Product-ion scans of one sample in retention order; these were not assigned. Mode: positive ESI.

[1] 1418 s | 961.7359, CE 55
| m/z | rel. int. |
|---|---|
| 86.6601 | 87 |
| 89.2488 | 84 |
| 95.1044 | 83 |
| 95.2521 | 74 |
| 112.2611 | 92 |
| 173.8758 | 93 |
| 203.2817 | 100 |
| 294.6581 | 78 |
| 925.8185 | 95 |

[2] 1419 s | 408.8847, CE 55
| m/z | rel. int. |
|---|---|
| 51.3605 | 89 |
| 69.2226 | 87 |
| 69.6972 | 82 |
| 102.3989 | 82 |
| 112.6025 | 77 |
| 133.7486 | 78 |
| 169.0470 | 100 |
| 290.0694 | 86 |
| 293.0046 | 99 |

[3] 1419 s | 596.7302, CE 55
| m/z | rel. int. |
|---|---|
| 55.5376 | 88 |
| 66.0775 | 82 |
| 78.4860 | 87 |
| 82.2686 | 100 |
| 97.4735 | 94 |
| 98.7016 | 80 |
| 133.2328 | 98 |
| 145.3313 | 88 |
| 380.9761 | 99 |
| 461.0237 | 94 |

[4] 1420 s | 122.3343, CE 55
| m/z | rel. int. |
|---|---|
| 55.3937 | 83 |
| 65.3705 | 87 |
| 74.5380 | 100 |

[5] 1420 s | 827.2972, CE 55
| m/z | rel. int. |
|---|---|
| 137.0240 | 78 |
| 197.1595 | 100 |
| 212.2210 | 82 |
| 311.0779 | 79 |
| 543.5911 | 80 |

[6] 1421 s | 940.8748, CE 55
| m/z | rel. int. |
|---|---|
| 84.3963 | 83 |
| 93.7292 | 80 |
| 107.5563 | 78 |
| 144.0905 | 85 |
| 246.3905 | 99 |
| 457.2091 | 89 |
| 486.9922 | 100 |

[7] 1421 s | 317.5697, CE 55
| m/z | rel. int. |
|---|---|
| 52.0110 | 79 |
| 94.0008 | 89 |
| 96.9912 | 93 |
| 194.0549 | 99 |
| 250.0739 | 100 |

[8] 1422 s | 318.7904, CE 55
| m/z | rel. int. |
|---|---|
| 58.2580 | 84 |
| 66.3816 | 81 |
| 71.3603 | 81 |
| 88.6028 | 85 |
| 110.5561 | 93 |
| 113.2439 | 86 |
| 123.1798 | 85 |
| 147.8250 | 100 |
| 165.2686 | 81 |
| 231.4576 | 100 |

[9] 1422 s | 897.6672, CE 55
| m/z | rel. int. |
|---|---|
| 65.2520 | 80 |
| 102.0639 | 100 |
| 223.4539 | 98 |
| 257.0988 | 96 |

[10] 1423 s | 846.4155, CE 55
| m/z | rel. int. |
|---|---|
| 64.9354 | 77 |
| 77.2254 | 79 |
| 80.6454 | 86 |
| 84.2551 | 84 |
| 104.1483 | 96 |
| 113.7305 | 100 |
| 121.0486 | 94 |
| 135.2771 | 86 |
| 158.8479 | 91 |
| 221.6525 | 92 |

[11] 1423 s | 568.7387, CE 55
| m/z | rel. int. |
|---|---|
| 56.5627 | 66 |
| 79.3472 | 100 |
| 89.2930 | 95 |
| 183.4897 | 77 |
| 234.4960 | 83 |

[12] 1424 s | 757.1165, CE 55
| m/z | rel. int. |
|---|---|
| 59.0093 | 72 |
| 64.9897 | 77 |
| 338.4206 | 92 |
| 722.5411 | 100 |

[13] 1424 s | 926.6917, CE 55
| m/z | rel. int. |
|---|---|
| 95.0682 | 70 |
| 474.4286 | 93 |
| 510.1861 | 81 |
| 577.6936 | 86 |
| 722.8730 | 82 |
| 836.8981 | 100 |

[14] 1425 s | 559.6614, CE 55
| m/z | rel. int. |
|---|---|
| 51.8321 | 72 |
| 91.9856 | 95 |
| 239.4974 | 100 |
| 301.9178 | 82 |

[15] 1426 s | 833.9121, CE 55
| m/z | rel. int. |
|---|---|
| 71.8837 | 76 |
| 302.2310 | 81 |
| 341.3652 | 100 |
| 758.1840 | 98 |
| 809.1458 | 89 |

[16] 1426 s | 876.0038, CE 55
| m/z | rel. int. |
|---|---|
| 62.0446 | 91 |
| 114.9236 | 100 |
| 138.0735 | 90 |
| 267.2251 | 91 |

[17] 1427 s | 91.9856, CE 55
| m/z | rel. int. |
|---|---|
| 84.7103 | 100 |
| 89.8725 | 90 |

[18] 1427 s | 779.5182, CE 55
| m/z | rel. int. |
|---|---|
| 71.5643 | 79 |
| 90.8330 | 84 |
| 136.5638 | 92 |
| 145.6104 | 89 |
| 212.5505 | 100 |
| 292.5581 | 93 |
| 368.0739 | 94 |
| 574.8212 | 94 |

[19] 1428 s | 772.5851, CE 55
| m/z | rel. int. |
|---|---|
| 54.9227 | 73 |
| 110.9192 | 73 |
| 176.1729 | 81 |
| 221.1091 | 82 |
| 233.9745 | 84 |
| 288.9330 | 81 |
| 514.2750 | 90 |
| 560.9183 | 93 |
| 742.3783 | 100 |

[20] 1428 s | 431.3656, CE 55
| m/z | rel. int. |
|---|---|
| 69.2541 | 76 |
| 98.6115 | 78 |
| 138.1569 | 88 |
| 187.1004 | 87 |
| 221.2127 | 100 |

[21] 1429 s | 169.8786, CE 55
| m/z | rel. int. |
|---|---|
| 58.5368 | 78 |
| 88.0972 | 82 |
| 135.5090 | 75 |
| 150.7639 | 100 |

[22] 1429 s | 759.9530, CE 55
| m/z | rel. int. |
|---|---|
| 74.6735 | 89 |
| 87.3948 | 82 |
| 93.9587 | 88 |
| 99.9674 | 88 |
| 112.6017 | 100 |
| 128.0242 | 97 |
| 181.3630 | 94 |

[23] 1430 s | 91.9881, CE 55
| m/z | rel. int. |
|---|---|
| 52.9634 | 72 |
| 59.0518 | 83 |
| 59.0718 | 77 |
| 64.0012 | 75 |
| 64.9101 | 77 |
| 66.9083 | 80 |
| 67.9379 | 79 |
| 76.0692 | 100 |
| 77.9245 | 77 |
| 91.9921 | 85 |

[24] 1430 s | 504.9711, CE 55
| m/z | rel. int. |
|---|---|
| 50.6151 | 72 |
| 55.6377 | 67 |
| 56.1161 | 73 |
| 57.4055 | 89 |
| 64.0940 | 80 |
| 92.2020 | 90 |
| 116.6059 | 100 |
| 135.2773 | 78 |
| 172.1936 | 95 |
| 242.4762 | 77 |

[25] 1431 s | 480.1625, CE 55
| m/z | rel. int. |
|---|---|
| 50.8760 | 78 |
| 113.7733 | 94 |
| 165.4253 | 87 |
| 176.3095 | 100 |
| 178.7077 | 85 |
| 192.8537 | 86 |
| 281.5994 | 94 |
| 449.9885 | 99 |

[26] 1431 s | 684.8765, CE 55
| m/z | rel. int. |
|---|---|
| 73.9296 | 72 |
| 117.0597 | 81 |
| 219.0776 | 84 |
| 240.7304 | 83 |
| 311.1359 | 88 |
| 326.6706 | 100 |
| 491.5815 | 96 |

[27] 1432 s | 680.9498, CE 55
| m/z | rel. int. |
|---|---|
| 51.0307 | 56 |
| 84.6195 | 60 |
| 277.6826 | 75 |
| 581.0320 | 100 |

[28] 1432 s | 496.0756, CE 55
| m/z | rel. int. |
|---|---|
| 52.0654 | 83 |
| 56.6770 | 85 |
| 61.8313 | 82 |
| 62.6864 | 80 |
| 71.2310 | 100 |
| 99.5376 | 90 |
| 218.8784 | 98 |

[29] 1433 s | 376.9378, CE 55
| m/z | rel. int. |
|---|---|
| 62.9981 | 78 |
| 67.9468 | 77 |
| 82.0196 | 73 |
| 214.8399 | 100 |
| 230.8339 | 99 |
| 243.0308 | 91 |

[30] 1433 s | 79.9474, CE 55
| m/z | rel. int. |
|---|---|
| 56.5147 | 66 |
| 59.8547 | 74 |
| 66.8311 | 100 |
| 68.4715 | 69 |
| 69.1035 | 70 |
| 75.1995 | 77 |

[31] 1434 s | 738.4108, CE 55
| m/z | rel. int. |
|---|---|
| 53.0363 | 100 |
| 69.8795 | 99 |
| 123.9221 | 97 |
| 128.1644 | 97 |

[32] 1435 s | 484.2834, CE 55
| m/z | rel. int. |
|---|---|
| 50.0183 | 72 |
| 53.0752 | 73 |
| 100.8698 | 100 |
| 124.8467 | 97 |
| 311.8027 | 99 |

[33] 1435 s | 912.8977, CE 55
| m/z | rel. int. |
|---|---|
| 68.3915 | 79 |
| 72.3504 | 77 |
| 88.4657 | 74 |
| 184.5197 | 79 |
| 330.6553 | 81 |
| 394.8543 | 100 |
| 586.2283 | 98 |

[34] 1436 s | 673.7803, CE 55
| m/z | rel. int. |
|---|---|
| 50.6418 | 67 |
| 51.1706 | 63 |
| 73.6994 | 100 |
| 97.8663 | 74 |
| 104.0333 | 81 |
| 106.2294 | 77 |
| 132.1768 | 81 |
| 185.4893 | 92 |
| 328.5425 | 96 |

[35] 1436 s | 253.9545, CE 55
| m/z | rel. int. |
|---|---|
| 50.9292 | 86 |
| 51.5909 | 76 |
| 131.6024 | 96 |
| 158.5610 | 100 |

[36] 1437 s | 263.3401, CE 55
| m/z | rel. int. |
|---|---|
| 64.5840 | 79 |
| 66.6234 | 83 |
| 95.7434 | 80 |
| 105.6475 | 94 |
| 145.2150 | 91 |
| 159.8583 | 95 |
| 189.3540 | 100 |
| 191.0923 | 100 |
| 208.6651 | 91 |

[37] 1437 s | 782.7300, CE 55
| m/z | rel. int. |
|---|---|
| 59.1014 | 75 |
| 104.7860 | 79 |
| 105.4727 | 100 |
| 128.8962 | 93 |
| 303.7568 | 97 |
| 445.4601 | 93 |

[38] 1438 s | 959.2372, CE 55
| m/z | rel. int. |
|---|---|
| 71.3906 | 66 |
| 147.4102 | 68 |
| 169.2362 | 77 |
| 470.2285 | 83 |
| 774.2902 | 87 |
| 946.4268 | 100 |

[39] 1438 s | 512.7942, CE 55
| m/z | rel. int. |
|---|---|
| 54.0274 | 63 |
| 134.9195 | 84 |
| 257.1414 | 80 |
| 408.3667 | 100 |
| 443.8323 | 93 |

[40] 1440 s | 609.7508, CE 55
| m/z | rel. int. |
|---|---|
| 52.9203 | 76 |
| 56.5500 | 86 |
| 61.1632 | 88 |
| 73.7756 | 81 |
| 79.8326 | 82 |
| 161.3276 | 88 |
| 318.5240 | 100 |
| 318.5746 | 83 |
| 337.5999 | 89 |
| 452.0860 | 92 |

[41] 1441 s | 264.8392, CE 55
| m/z | rel. int. |
|---|---|
| 50.8901 | 60 |
| 59.6788 | 57 |
| 75.1762 | 64 |
| 75.2317 | 63 |
| 87.9470 | 61 |
| 119.2888 | 75 |
| 138.6937 | 66 |
| 148.5770 | 65 |
| 159.9432 | 66 |
| 190.0868 | 100 |

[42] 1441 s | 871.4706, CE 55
| m/z | rel. int. |
|---|---|
| 148.0245 | 84 |
| 238.8850 | 85 |
| 250.1374 | 84 |
| 289.8934 | 86 |
| 295.3555 | 98 |
| 329.8193 | 87 |
| 330.8906 | 91 |
| 395.6791 | 100 |
| 653.7039 | 90 |
| 764.8552 | 98 |

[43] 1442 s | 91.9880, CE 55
| m/z | rel. int. |
|---|---|
| 56.5087 | 100 |
| 63.7418 | 82 |
| 66.4798 | 80 |
| 73.0287 | 86 |
| 78.0272 | 88 |
| 79.6081 | 92 |

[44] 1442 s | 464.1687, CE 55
| m/z | rel. int. |
|---|---|
| 63.9741 | 73 |
| 158.1706 | 100 |
| 303.7831 | 93 |
| 420.3055 | 92 |

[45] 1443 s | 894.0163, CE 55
| m/z | rel. int. |
|---|---|
| 186.1667 | 79 |
| 217.7727 | 77 |
| 299.2797 | 85 |
| 450.2596 | 83 |
| 569.8120 | 100 |

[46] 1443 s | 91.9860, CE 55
| m/z | rel. int. |
|---|---|
| 50.6299 | 65 |
| 51.5789 | 70 |
| 53.9037 | 87 |
| 54.6766 | 75 |
| 55.1486 | 69 |
| 56.9084 | 65 |
| 59.3965 | 78 |
| 68.4667 | 100 |
| 81.2990 | 86 |

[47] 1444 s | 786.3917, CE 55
| m/z | rel. int. |
|---|---|
| 139.0201 | 75 |
| 165.0160 | 86 |
| 379.4193 | 75 |
| 645.0998 | 91 |
| 650.2785 | 100 |

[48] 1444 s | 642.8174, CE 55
| m/z | rel. int. |
|---|---|
| 52.9156 | 70 |
| 52.9619 | 78 |
| 378.9974 | 100 |
| 382.7930 | 95 |
| 447.0066 | 95 |

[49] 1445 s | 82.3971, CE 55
| m/z | rel. int. |
|---|---|
| 57.4887 | 100 |
| 75.9547 | 99 |

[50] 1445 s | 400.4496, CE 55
| m/z | rel. int. |
|---|---|
| 50.7854 | 71 |
| 52.8266 | 73 |
| 69.3509 | 73 |
| 74.4466 | 77 |
| 76.7254 | 89 |
| 106.3743 | 100 |
| 144.5845 | 84 |
| 324.2254 | 88 |
| 377.8672 | 98 |

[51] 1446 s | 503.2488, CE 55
| m/z | rel. int. |
|---|---|
| 58.4527 | 71 |
| 67.1352 | 97 |
| 95.2648 | 93 |
| 96.8385 | 84 |
| 121.7963 | 75 |
| 237.1171 | 100 |
| 356.4642 | 87 |
| 364.5933 | 86 |

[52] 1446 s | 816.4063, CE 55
| m/z | rel. int. |
|---|---|
| 103.0585 | 83 |
| 110.8931 | 77 |
| 177.1682 | 76 |
| 263.7258 | 80 |
| 382.0959 | 88 |
| 407.4695 | 100 |

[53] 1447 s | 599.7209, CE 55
| m/z | rel. int. |
|---|---|
| 122.0182 | 87 |
| 124.9146 | 88 |
| 127.1289 | 92 |
| 388.4538 | 100 |
| 395.9447 | 91 |

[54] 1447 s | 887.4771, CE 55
| m/z | rel. int. |
|---|---|
| 70.6659 | 100 |
| 108.4482 | 98 |
| 146.7766 | 95 |
| 147.0719 | 100 |
| 156.7009 | 91 |
| 219.9601 | 90 |

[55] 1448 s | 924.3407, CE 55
| m/z | rel. int. |
|---|---|
| 131.0785 | 69 |
| 309.3373 | 76 |
| 362.0038 | 81 |
| 546.4342 | 93 |
| 604.1872 | 100 |
| 642.3740 | 80 |
| 661.0753 | 84 |

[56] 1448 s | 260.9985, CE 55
| m/z | rel. int. |
|---|---|
| 52.5368 | 80 |
| 59.5684 | 86 |
| 74.7751 | 81 |
| 83.3860 | 84 |
| 84.4965 | 86 |
| 181.1175 | 100 |
| 183.4126 | 90 |

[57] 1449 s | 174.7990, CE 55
| m/z | rel. int. |
|---|---|
| 64.9311 | 86 |
| 65.6135 | 90 |
| 66.2461 | 96 |
| 84.4478 | 100 |
| 86.7810 | 99 |

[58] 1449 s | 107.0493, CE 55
| m/z | rel. int. |
|---|---|
| 50.9585 | 87 |
| 58.9197 | 93 |
| 68.0427 | 89 |
| 74.0171 | 78 |
| 75.0901 | 100 |
| 76.0009 | 77 |
| 77.9300 | 88 |
| 93.0137 | 90 |
| 94.0545 | 86 |
| 98.8638 | 77 |

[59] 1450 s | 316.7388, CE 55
| m/z | rel. int. |
|---|---|
| 56.4766 | 84 |
| 59.5169 | 86 |
| 68.8467 | 83 |
| 151.8030 | 91 |
| 290.2975 | 100 |

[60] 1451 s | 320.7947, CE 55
| m/z | rel. int. |
|---|---|
| 57.5907 | 96 |
| 70.3515 | 91 |
| 84.4713 | 88 |
| 87.8290 | 94 |
| 103.1709 | 87 |
| 109.0260 | 94 |
| 153.2046 | 100 |
| 179.3624 | 93 |

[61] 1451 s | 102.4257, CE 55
| m/z | rel. int. |
|---|---|
| 51.5423 | 71 |
| 53.8455 | 80 |
| 56.2780 | 100 |
| 59.1706 | 70 |
| 80.7211 | 77 |
| 86.9427 | 81 |
| 93.6825 | 94 |

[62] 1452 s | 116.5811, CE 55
| m/z | rel. int. |
|---|---|
| 65.5817 | 100 |

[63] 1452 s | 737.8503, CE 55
| m/z | rel. int. |
|---|---|
| 146.9062 | 77 |
| 218.2500 | 86 |
| 447.3026 | 82 |
| 546.3426 | 85 |
| 582.9923 | 100 |
| 625.0023 | 85 |

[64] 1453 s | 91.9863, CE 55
| m/z | rel. int. |
|---|---|
| 68.2149 | 97 |
| 87.0750 | 100 |

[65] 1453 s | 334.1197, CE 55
| m/z | rel. int. |
|---|---|
| 51.9005 | 63 |
| 122.9570 | 81 |
| 129.0737 | 100 |
| 201.8239 | 90 |

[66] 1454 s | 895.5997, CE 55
| m/z | rel. int. |
|---|---|
| 103.8644 | 69 |
| 107.1110 | 78 |
| 178.8960 | 72 |
| 331.8259 | 82 |
| 332.3216 | 74 |
| 377.8058 | 79 |
| 627.1157 | 100 |

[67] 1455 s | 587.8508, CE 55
| m/z | rel. int. |
|---|---|
| 50.4608 | 78 |
| 50.7142 | 79 |
| 54.3518 | 96 |
| 55.5748 | 75 |
| 98.8052 | 89 |
| 126.2454 | 95 |
| 141.4344 | 90 |
| 150.9160 | 98 |
| 154.8578 | 100 |
| 197.1190 | 100 |

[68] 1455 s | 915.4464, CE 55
| m/z | rel. int. |
|---|---|
| 66.9174 | 69 |
| 73.9319 | 70 |
| 114.1030 | 67 |
| 157.8213 | 82 |
| 352.7374 | 84 |
| 395.1528 | 100 |
| 515.7917 | 80 |
| 553.6823 | 79 |
| 727.0734 | 81 |

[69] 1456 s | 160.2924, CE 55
| m/z | rel. int. |
|---|---|
| 50.6357 | 72 |
| 57.2278 | 65 |
| 60.1069 | 71 |
| 71.0191 | 80 |
| 76.0444 | 83 |
| 88.8310 | 100 |
| 91.5683 | 80 |
| 92.9831 | 75 |

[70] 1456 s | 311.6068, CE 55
| m/z | rel. int. |
|---|---|
| 63.1703 | 71 |
| 120.2201 | 100 |
| 130.3557 | 91 |
| 138.0255 | 100 |
| 165.7754 | 90 |
| 210.6319 | 86 |
| 256.8509 | 99 |
| 293.8692 | 98 |

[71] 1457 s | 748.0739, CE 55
| m/z | rel. int. |
|---|---|
| 55.1047 | 63 |
| 57.2512 | 58 |
| 58.7249 | 69 |
| 69.2316 | 67 |
| 74.0079 | 74 |
| 122.0466 | 72 |
| 146.3165 | 69 |
| 151.5236 | 85 |
| 158.4939 | 100 |
| 395.9600 | 79 |

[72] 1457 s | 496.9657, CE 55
| m/z | rel. int. |
|---|---|
| 83.0941 | 77 |
| 103.0548 | 74 |
| 172.7959 | 93 |
| 179.8215 | 90 |
| 186.8882 | 100 |
| 307.9173 | 79 |
| 325.0802 | 87 |
| 443.7436 | 84 |
| 475.3109 | 89 |

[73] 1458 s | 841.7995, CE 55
| m/z | rel. int. |
|---|---|
| 90.1041 | 77 |
| 131.1680 | 81 |
| 209.0855 | 95 |
| 303.0807 | 83 |
| 589.5635 | 92 |
| 629.0904 | 100 |

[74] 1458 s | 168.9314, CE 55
| m/z | rel. int. |
|---|---|
| 53.5517 | 82 |
| 63.3660 | 79 |
| 73.9459 | 86 |
| 79.5020 | 100 |
| 94.4912 | 94 |
| 103.2295 | 98 |
| 116.9421 | 91 |

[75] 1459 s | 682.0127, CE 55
| m/z | rel. int. |
|---|---|
| 121.9557 | 80 |
| 221.0301 | 86 |
| 277.8190 | 94 |
| 406.3780 | 100 |

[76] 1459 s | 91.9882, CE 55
| m/z | rel. int. |
|---|---|
| 68.1811 | 90 |
| 83.7892 | 100 |

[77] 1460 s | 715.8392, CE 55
| m/z | rel. int. |
|---|---|
| 66.9017 | 74 |
| 265.8302 | 90 |
| 475.4746 | 100 |
| 604.3126 | 98 |

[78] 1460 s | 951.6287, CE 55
| m/z | rel. int. |
|---|---|
| 70.9315 | 79 |
| 186.1974 | 89 |
| 276.3292 | 100 |
| 318.8987 | 73 |
| 388.4662 | 81 |

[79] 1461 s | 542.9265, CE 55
| m/z | rel. int. |
|---|---|
| 55.8849 | 59 |
| 59.1247 | 60 |
| 74.8946 | 64 |
| 139.5327 | 85 |
| 232.9301 | 66 |
| 276.6403 | 100 |
| 287.6432 | 66 |

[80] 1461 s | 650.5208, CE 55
| m/z | rel. int. |
|---|---|
| 50.6796 | 81 |
| 65.9335 | 89 |
| 105.9280 | 99 |
| 113.2468 | 97 |
| 165.0730 | 100 |
| 215.3461 | 89 |
| 320.5045 | 95 |

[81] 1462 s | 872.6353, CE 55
| m/z | rel. int. |
|---|---|
| 94.0200 | 82 |
| 113.1378 | 93 |
| 132.9440 | 88 |
| 140.1324 | 81 |
| 433.5020 | 100 |
| 472.4617 | 95 |
| 533.6198 | 96 |

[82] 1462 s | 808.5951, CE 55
| m/z | rel. int. |
|---|---|
| 68.9324 | 72 |
| 193.9962 | 73 |
| 413.8601 | 83 |
| 676.8008 | 100 |

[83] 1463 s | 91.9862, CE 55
| m/z | rel. int. |
|---|---|
| 55.6539 | 80 |
| 58.8969 | 87 |
| 64.3025 | 95 |
| 66.7842 | 87 |
| 90.4428 | 100 |

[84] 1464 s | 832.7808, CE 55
| m/z | rel. int. |
|---|---|
| 178.1803 | 96 |
| 196.8739 | 94 |
| 345.0201 | 97 |
| 350.3964 | 87 |
| 662.6750 | 99 |
| 823.6165 | 100 |

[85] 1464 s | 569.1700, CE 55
| m/z | rel. int. |
|---|---|
| 59.8889 | 68 |
| 65.0414 | 77 |
| 320.3074 | 96 |
| 469.7664 | 100 |

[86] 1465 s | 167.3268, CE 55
| m/z | rel. int. |
|---|---|
| 61.7274 | 80 |
| 62.4043 | 72 |
| 65.1046 | 80 |
| 72.3801 | 85 |
| 83.4465 | 96 |
| 91.4503 | 100 |

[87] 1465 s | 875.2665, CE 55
| m/z | rel. int. |
|---|---|
| 393.6895 | 93 |
| 519.9610 | 99 |
| 535.6376 | 100 |
| 728.5648 | 92 |

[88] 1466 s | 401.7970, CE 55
| m/z | rel. int. |
|---|---|
| 51.7544 | 76 |
| 66.9247 | 97 |
| 79.8425 | 92 |
| 125.5802 | 100 |
| 144.6886 | 94 |
| 173.0950 | 97 |
| 188.2535 | 98 |

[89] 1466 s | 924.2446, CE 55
| m/z | rel. int. |
|---|---|
| 100.9874 | 95 |
| 106.0352 | 79 |
| 247.8912 | 90 |
| 393.0128 | 98 |
| 486.1146 | 91 |
| 506.7836 | 100 |
| 511.6953 | 88 |

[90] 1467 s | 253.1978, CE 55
| m/z | rel. int. |
|---|---|
| 50.7503 | 64 |
| 51.7083 | 66 |
| 53.4304 | 63 |
| 55.1648 | 61 |
| 87.4794 | 69 |
| 101.3694 | 88 |
| 114.7243 | 78 |
| 200.1759 | 78 |
| 213.2188 | 91 |
| 222.0252 | 100 |

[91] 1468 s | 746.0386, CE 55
| m/z | rel. int. |
|---|---|
| 65.0877 | 90 |
| 268.8188 | 99 |
| 283.8533 | 100 |
| 440.2980 | 88 |

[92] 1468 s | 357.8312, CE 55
| m/z | rel. int. |
|---|---|
| 63.7614 | 82 |
| 77.7468 | 73 |
| 89.2383 | 90 |
| 98.7537 | 71 |
| 113.2703 | 84 |
| 142.0394 | 93 |
| 167.8120 | 84 |
| 325.0811 | 100 |

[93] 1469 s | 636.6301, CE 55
| m/z | rel. int. |
|---|---|
| 164.9640 | 80 |
| 216.2628 | 85 |
| 327.8207 | 90 |
| 582.5059 | 93 |
| 634.0294 | 100 |

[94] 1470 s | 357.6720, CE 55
| m/z | rel. int. |
|---|---|
| 62.0618 | 80 |
| 79.8937 | 92 |
| 136.0476 | 87 |
| 261.0768 | 100 |

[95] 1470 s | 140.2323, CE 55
| m/z | rel. int. |
|---|---|
| 65.5184 | 100 |
| 66.9227 | 97 |

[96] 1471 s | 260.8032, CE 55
| m/z | rel. int. |
|---|---|
| 64.1850 | 92 |
| 87.4317 | 98 |
| 98.3615 | 100 |

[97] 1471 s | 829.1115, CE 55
| m/z | rel. int. |
|---|---|
| 63.3358 | 57 |
| 67.2891 | 47 |
| 77.2224 | 57 |
| 94.4060 | 54 |
| 117.3067 | 60 |
| 125.8295 | 54 |
| 200.5486 | 66 |
| 218.9269 | 63 |
| 442.6028 | 69 |
| 719.3357 | 100 |

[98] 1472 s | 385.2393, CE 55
| m/z | rel. int. |
|---|---|
| 65.9807 | 93 |
| 205.2407 | 95 |
| 223.2045 | 100 |
| 321.2136 | 98 |

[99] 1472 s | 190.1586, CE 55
| m/z | rel. int. |
|---|---|
| 59.0869 | 78 |
| 64.1612 | 86 |
| 66.4465 | 83 |
| 77.1165 | 94 |
| 80.2751 | 84 |
| 113.4987 | 100 |
| 140.4266 | 86 |

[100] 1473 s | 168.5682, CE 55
| m/z | rel. int. |
|---|---|
| 53.0927 | 76 |
| 53.9936 | 90 |
| 62.6289 | 77 |
| 66.1563 | 84 |
| 118.5040 | 99 |
| 119.3982 | 90 |
| 123.3365 | 100 |
| 142.7144 | 87 |

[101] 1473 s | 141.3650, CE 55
| m/z | rel. int. |
|---|---|
| 50.7600 | 76 |
| 53.5974 | 85 |
| 60.7845 | 88 |
| 75.0782 | 78 |
| 75.6334 | 82 |
| 88.0502 | 91 |
| 97.1328 | 85 |
| 102.6833 | 96 |
| 133.3634 | 100 |

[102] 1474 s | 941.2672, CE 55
| m/z | rel. int. |
|---|---|
| 97.3809 | 100 |
| 102.0433 | 80 |
| 164.7162 | 99 |
| 196.3970 | 86 |
| 260.7541 | 82 |
| 286.4243 | 90 |
| 381.5603 | 86 |
| 455.7204 | 88 |

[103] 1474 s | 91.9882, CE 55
| m/z | rel. int. |
|---|---|
| 67.8708 | 77 |
| 78.0490 | 100 |

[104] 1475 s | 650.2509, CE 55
| m/z | rel. int. |
|---|---|
| 57.1140 | 94 |
| 66.6519 | 90 |
| 89.6772 | 90 |
| 92.6248 | 100 |
| 151.0215 | 98 |

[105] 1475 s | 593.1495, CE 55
| m/z | rel. int. |
|---|---|
| 52.7938 | 67 |
| 56.4182 | 68 |
| 109.1782 | 71 |
| 150.4879 | 82 |
| 154.9129 | 89 |
| 155.1125 | 91 |
| 205.1257 | 100 |

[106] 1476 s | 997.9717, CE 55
| m/z | rel. int. |
|---|---|
| 91.8700 | 68 |
| 179.8215 | 79 |
| 204.0231 | 80 |
| 248.9267 | 87 |
| 250.2165 | 75 |
| 370.0840 | 81 |
| 592.6183 | 100 |
| 756.6247 | 85 |

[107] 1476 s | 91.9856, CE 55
| m/z | rel. int. |
|---|---|
| 52.9887 | 74 |
| 73.7039 | 100 |
| 75.9319 | 92 |
| 84.1571 | 96 |

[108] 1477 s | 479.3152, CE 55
| m/z | rel. int. |
|---|---|
| 74.6333 | 74 |
| 84.4281 | 78 |
| 90.2114 | 75 |
| 135.5358 | 79 |
| 138.4914 | 78 |
| 154.4723 | 77 |
| 158.2038 | 78 |
| 231.4598 | 73 |
| 412.5204 | 100 |

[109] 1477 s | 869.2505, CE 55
| m/z | rel. int. |
|---|---|
| 65.3804 | 100 |
| 202.3541 | 77 |
| 384.4813 | 84 |
| 444.4626 | 86 |
| 688.9645 | 88 |

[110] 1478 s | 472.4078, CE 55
| m/z | rel. int. |
|---|---|
| 51.3108 | 66 |
| 55.6075 | 68 |
| 56.5653 | 72 |
| 79.7279 | 90 |
| 148.3211 | 85 |
| 187.1251 | 98 |
| 193.0724 | 100 |
| 281.8727 | 98 |

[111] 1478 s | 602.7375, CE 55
| m/z | rel. int. |
|---|---|
| 140.9216 | 100 |
| 227.7507 | 92 |
| 512.3456 | 96 |
| 571.1620 | 88 |

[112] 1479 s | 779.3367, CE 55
| m/z | rel. int. |
|---|---|
| 57.0659 | 79 |
| 94.0884 | 79 |
| 97.9828 | 72 |
| 134.1736 | 92 |
| 247.7978 | 73 |
| 295.0530 | 100 |

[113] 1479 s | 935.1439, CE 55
| m/z | rel. int. |
|---|---|
| 78.8926 | 77 |
| 81.7881 | 72 |
| 84.6800 | 81 |
| 93.3577 | 77 |
| 122.5160 | 77 |
| 126.1045 | 78 |
| 739.1968 | 100 |

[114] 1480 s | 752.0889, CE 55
| m/z | rel. int. |
|---|---|
| 59.9315 | 66 |
| 63.9402 | 97 |
| 141.0198 | 100 |
| 203.8560 | 94 |
| 293.8763 | 88 |

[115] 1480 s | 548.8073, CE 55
| m/z | rel. int. |
|---|---|
| 67.8831 | 71 |
| 101.0792 | 76 |
| 114.1336 | 100 |
| 187.0276 | 90 |
| 338.7801 | 91 |
| 411.9879 | 95 |

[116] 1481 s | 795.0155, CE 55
| m/z | rel. int. |
|---|---|
| 103.9526 | 84 |
| 246.9678 | 100 |
| 545.6886 | 86 |
| 569.4349 | 99 |
| 678.1301 | 98 |

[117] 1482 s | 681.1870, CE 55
| m/z | rel. int. |
|---|---|
| 53.6549 | 68 |
| 208.8110 | 93 |
| 308.3973 | 100 |
| 663.4376 | 97 |

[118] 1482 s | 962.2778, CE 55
| m/z | rel. int. |
|---|---|
| 92.0562 | 96 |
| 106.0354 | 99 |
| 150.1871 | 77 |
| 350.8650 | 100 |
| 411.4189 | 98 |
| 726.1462 | 92 |

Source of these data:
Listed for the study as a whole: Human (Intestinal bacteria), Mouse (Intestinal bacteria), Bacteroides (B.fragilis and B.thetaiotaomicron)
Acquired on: Thermo Q-Exactive HF
Study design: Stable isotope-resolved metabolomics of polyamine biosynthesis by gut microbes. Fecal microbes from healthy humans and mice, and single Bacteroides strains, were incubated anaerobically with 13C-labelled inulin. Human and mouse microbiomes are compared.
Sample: material: culture medium supernatant; time: 24 h; method: Fmoc-derivatization-LC-HRMS; treatment: 13C-labelled inulin tracer
Dataset: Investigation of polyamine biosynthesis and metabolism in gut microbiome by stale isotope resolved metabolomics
